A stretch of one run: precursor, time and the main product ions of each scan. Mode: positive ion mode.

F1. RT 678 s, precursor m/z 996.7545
mz: [133.1042, 147.1196, 209.0487, 213.0072, 214.9851, 229.0013, 240.9832, 247.0117, 254.9623, 254.9990, 267.0895, 268.9785, 270.9932, 281.1059, 283.0856, 293.1420, 297.0996, 299.0787, 325.0767, 339.0569, 339.0933, 379.2521, 409.1693, 423.1861, 433.2987, 493.2663, 547.4402, 601.4860]
intensity: [9.4, 45.7, 44.3, 11.4, 24.5, 100.0, 19.1, 24.0, 29.9, 25.2, 20.2, 19.5, 10.3, 33.2, 21.6, 44.0, 28.2, 17.5, 61.3, 10.3, 33.7, 24.9, 32.4, 10.4, 68.5, 17.6, 15.6, 75.6]

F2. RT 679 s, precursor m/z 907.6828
mz: [171.0134, 197.0113, 198.9915, 204.0648, 213.0068, 214.9850, 229.0011, 232.9950, 239.1134, 247.0115, 254.9988, 267.0891, 268.7195, 281.1047, 283.0845, 289.2093, 297.1004, 299.0790, 320.3967, 325.0762, 358.7932, 359.0292, 409.1723, 433.2981, 579.9802, 601.4845, 606.5502, 701.4421]
intensity: [21.8, 19.8, 5.2, 4.6, 30.8, 31.2, 100.0, 8.6, 7.3, 22.7, 6.9, 21.2, 4.3, 24.4, 20.9, 4.6, 23.4, 16.9, 4.8, 17.4, 5.2, 16.0, 14.3, 40.9, 6.3, 45.4, 8.8, 5.7]

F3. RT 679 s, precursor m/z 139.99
mz: [116.9720, 122.0713, 123.0557, 123.0920, 139.9880]
intensity: [100.0, 23.6, 2.6, 4.6, 2.7]

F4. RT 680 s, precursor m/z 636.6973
mz: [226.2527, 254.2838, 268.2992, 282.3152, 296.3316, 310.3463, 464.5181, 466.5354, 482.5287, 492.5501, 506.5638, 510.5581, 512.5677, 520.5814, 524.5762, 538.5955, 548.6130]
intensity: [4.8, 28.7, 11.7, 26.1, 3.9, 12.1, 20.0, 6.5, 100.0, 4.2, 6.7, 6.8, 2.1, 8.5, 4.2, 8.5, 6.2]

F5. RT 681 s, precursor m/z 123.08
mz: [123.0677, 123.0793, 123.0917, 123.1162]
intensity: [15.6, 100.0, 44.8, 2.8]

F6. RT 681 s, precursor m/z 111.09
mz: [102.9566, 111.0919]
intensity: [0.6, 100.0]

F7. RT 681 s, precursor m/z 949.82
mz: [147.1199, 197.0116, 213.0051, 214.9854, 229.0010, 230.0010, 232.9953, 240.9825, 247.0122, 254.9618, 254.9996, 255.9968, 256.9778, 267.0902, 268.9790, 281.1043, 297.1006, 299.0779, 325.0768, 326.0767, 339.0926, 435.2757, 436.2773, 494.2667, 601.4897, 602.4872, 769.6686, 770.6766]
intensity: [15.2, 20.3, 26.9, 30.4, 100.0, 26.2, 6.2, 13.0, 19.9, 15.1, 22.7, 5.0, 6.4, 14.1, 7.5, 23.5, 12.7, 6.4, 21.1, 5.2, 5.8, 7.0, 5.9, 5.1, 30.2, 45.6, 16.2, 69.9]

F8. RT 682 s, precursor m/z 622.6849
mz: [240.2681, 254.2838, 268.2991, 282.3151, 296.3307, 464.5175, 468.5135, 492.5494, 494.5651, 510.5606, 520.5831, 534.5992]
intensity: [4.8, 91.5, 8.7, 100.0, 12.6, 6.9, 3.4, 72.4, 22.1, 28.9, 5.0, 2.5]

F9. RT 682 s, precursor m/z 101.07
mz: [101.0349, 101.0713, 101.0792, 101.1077]
intensity: [79.4, 100.0, 12.9, 22.4]

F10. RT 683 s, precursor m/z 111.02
mz: [102.9567, 103.9943, 106.0152]
intensity: [79.9, 54.6, 100.0]

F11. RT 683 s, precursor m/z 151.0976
mz: [107.0857, 109.0653, 109.0764, 110.0715, 111.0793, 124.0870, 133.1010, 134.0713, 151.0977]
intensity: [5.2, 3.2, 7.5, 45.1, 74.3, 12.6, 2.6, 10.2, 100.0]

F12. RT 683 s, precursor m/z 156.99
mz: [111.0745, 115.9643, 116.9720, 133.9747]
intensity: [3.7, 100.0, 3.1, 18.0]

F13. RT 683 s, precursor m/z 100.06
mz: [100.0401, 100.0509, 100.0761, 100.1123]
intensity: [6.2, 19.6, 100.0, 6.0]

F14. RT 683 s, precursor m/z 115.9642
mz: [115.9642, 116.0706, 116.1071, 116.1435]
intensity: [48.8, 7.3, 29.7, 100.0]

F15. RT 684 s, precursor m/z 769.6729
mz: [197.0115, 198.9908, 210.9901, 213.0062, 214.9855, 217.0010, 229.0011, 230.9809, 231.0162, 232.9961, 247.0116, 248.9912, 267.0889, 281.1050, 283.0851, 297.1005, 299.0787, 435.2780, 769.6725]
intensity: [14.7, 9.9, 2.6, 31.8, 42.7, 2.7, 100.0, 8.3, 2.5, 16.4, 25.2, 6.9, 5.2, 4.0, 3.4, 2.7, 2.9, 4.6, 13.3]

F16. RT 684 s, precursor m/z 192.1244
mz: [109.0763, 110.0715, 111.0792, 111.0915, 112.0876, 119.0495, 121.0771, 121.9663, 122.0709, 124.0873, 125.0825, 126.9062, 133.0757, 134.0712, 136.0865, 148.0856, 149.0821, 150.1023, 151.0976, 152.1052, 165.1135, 175.0981, 180.9094, 192.1242]
intensity: [13.1, 40.9, 15.9, 3.0, 18.8, 2.6, 2.3, 2.2, 2.0, 13.1, 3.2, 1.9, 4.2, 11.9, 3.1, 2.3, 8.6, 16.8, 48.4, 13.9, 4.1, 28.5, 2.1, 100.0]

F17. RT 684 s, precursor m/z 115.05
mz: [115.0503, 115.0759, 115.0871, 115.0950, 115.1226]
intensity: [63.4, 15.2, 30.7, 100.0, 6.0]

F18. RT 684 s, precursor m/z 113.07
mz: [102.9545, 111.0922, 113.0712]
intensity: [2.8, 2.9, 100.0]

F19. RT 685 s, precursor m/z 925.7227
mz: [147.1210, 213.0075, 229.0014, 240.9471, 247.0102, 254.9627, 254.9986, 256.9778, 257.0139, 268.9780, 270.9934, 272.9709, 273.0091, 274.9881, 283.0826, 289.0055, 325.0774, 339.0566, 339.0925, 341.0731, 341.1081, 355.0878, 425.2035, 433.2957, 507.2800, 593.3931, 601.4891, 602.4848]
intensity: [5.5, 5.0, 15.2, 4.0, 4.5, 51.6, 100.0, 16.5, 14.0, 99.8, 57.7, 7.8, 4.7, 15.2, 4.1, 22.8, 5.3, 6.4, 67.0, 4.6, 27.2, 6.9, 4.4, 6.8, 15.4, 5.4, 6.3, 13.0]

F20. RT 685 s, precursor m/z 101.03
mz: [100.9570, 101.0349, 101.0713, 101.1077]
intensity: [1.1, 85.9, 100.0, 24.6]

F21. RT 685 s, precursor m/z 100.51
mz: [100.0403, 100.0510, 100.0760, 100.1125, 100.9573]
intensity: [5.1, 19.1, 100.0, 4.7, 3.4]

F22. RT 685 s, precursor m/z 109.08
mz: [109.0764, 109.1014]
intensity: [100.0, 22.7]

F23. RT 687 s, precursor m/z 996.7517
mz: [133.1044, 147.1196, 197.0123, 209.0475, 213.0061, 214.9853, 229.0014, 240.9823, 247.0118, 254.9624, 254.9985, 267.0876, 281.1046, 283.0847, 293.1414, 297.1002, 299.0788, 325.0768, 327.0918, 339.0927, 341.0711, 341.1093, 379.2506, 409.1706, 433.2990, 461.3266, 493.2661, 601.4844]
intensity: [9.2, 46.5, 10.2, 34.2, 29.7, 21.7, 100.0, 10.0, 22.0, 28.2, 21.2, 30.5, 30.6, 27.6, 39.0, 15.8, 9.7, 57.9, 8.3, 28.2, 8.3, 9.0, 17.6, 40.8, 59.6, 8.8, 17.2, 62.9]

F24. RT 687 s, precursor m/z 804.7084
mz: [197.0114, 198.9909, 213.0063, 214.9854, 229.0012, 230.9806, 231.0169, 232.9952, 247.0116, 248.9902, 267.0897, 281.1048, 283.0841, 297.1008, 299.0795, 435.2789, 447.3458, 449.2919, 451.2738, 769.6727]
intensity: [16.1, 6.9, 24.2, 32.4, 100.0, 8.2, 2.8, 12.5, 25.1, 6.4, 7.7, 9.8, 7.3, 7.4, 6.0, 11.2, 2.4, 5.5, 5.0, 76.6]

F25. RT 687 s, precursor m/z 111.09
mz: [102.9566, 106.0152, 111.0919]
intensity: [1.8, 0.8, 100.0]

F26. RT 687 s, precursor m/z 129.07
mz: [101.0713, 111.0811, 111.0918, 111.9687, 112.0953]
intensity: [2.5, 10.3, 9.0, 2.3, 100.0]

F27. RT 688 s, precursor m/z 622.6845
mz: [240.2682, 254.2838, 268.2994, 282.3152, 296.3307, 464.5193, 468.5143, 492.5498, 494.5655, 510.5596, 520.5807, 534.5981]
intensity: [4.8, 80.2, 7.7, 100.0, 11.7, 6.4, 2.7, 74.9, 20.9, 26.3, 3.7, 3.3]

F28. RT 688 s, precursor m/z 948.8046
mz: [197.0115, 198.9910, 213.0066, 214.9855, 229.0013, 230.9806, 232.9957, 240.9835, 247.0116, 248.9899, 254.9625, 254.9984, 256.9773, 267.0903, 268.9778, 270.9946, 281.1048, 283.0847, 297.1010, 299.0792, 325.0765, 339.0930, 435.2770, 449.2933, 493.2636, 577.3585, 601.4852, 769.6726]
intensity: [12.3, 8.3, 25.5, 26.2, 100.0, 7.8, 9.6, 16.5, 21.4, 5.9, 16.7, 18.8, 11.3, 13.6, 8.4, 6.2, 20.1, 15.2, 9.0, 8.5, 21.8, 12.0, 12.5, 6.2, 7.5, 8.0, 59.3, 61.7]

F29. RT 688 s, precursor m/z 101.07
mz: [101.0349, 101.0713, 101.0791, 101.1078]
intensity: [68.4, 100.0, 12.5, 22.8]

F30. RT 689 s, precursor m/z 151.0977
mz: [107.0859, 109.0649, 109.0763, 109.1014, 110.0715, 111.0794, 124.0869, 133.1010, 134.0711, 151.0977]
intensity: [4.7, 4.0, 7.6, 2.7, 46.0, 69.5, 12.4, 2.2, 10.0, 100.0]

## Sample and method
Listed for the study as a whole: Homo sapiens, Felis catus
Acquired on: qExactive
Study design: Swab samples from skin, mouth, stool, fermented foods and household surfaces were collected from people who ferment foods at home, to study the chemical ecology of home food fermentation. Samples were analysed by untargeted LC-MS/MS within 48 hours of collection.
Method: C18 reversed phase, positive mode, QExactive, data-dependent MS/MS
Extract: 70% methanol swab extract
Data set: Fermentation Festival Samples GNPS
Accession: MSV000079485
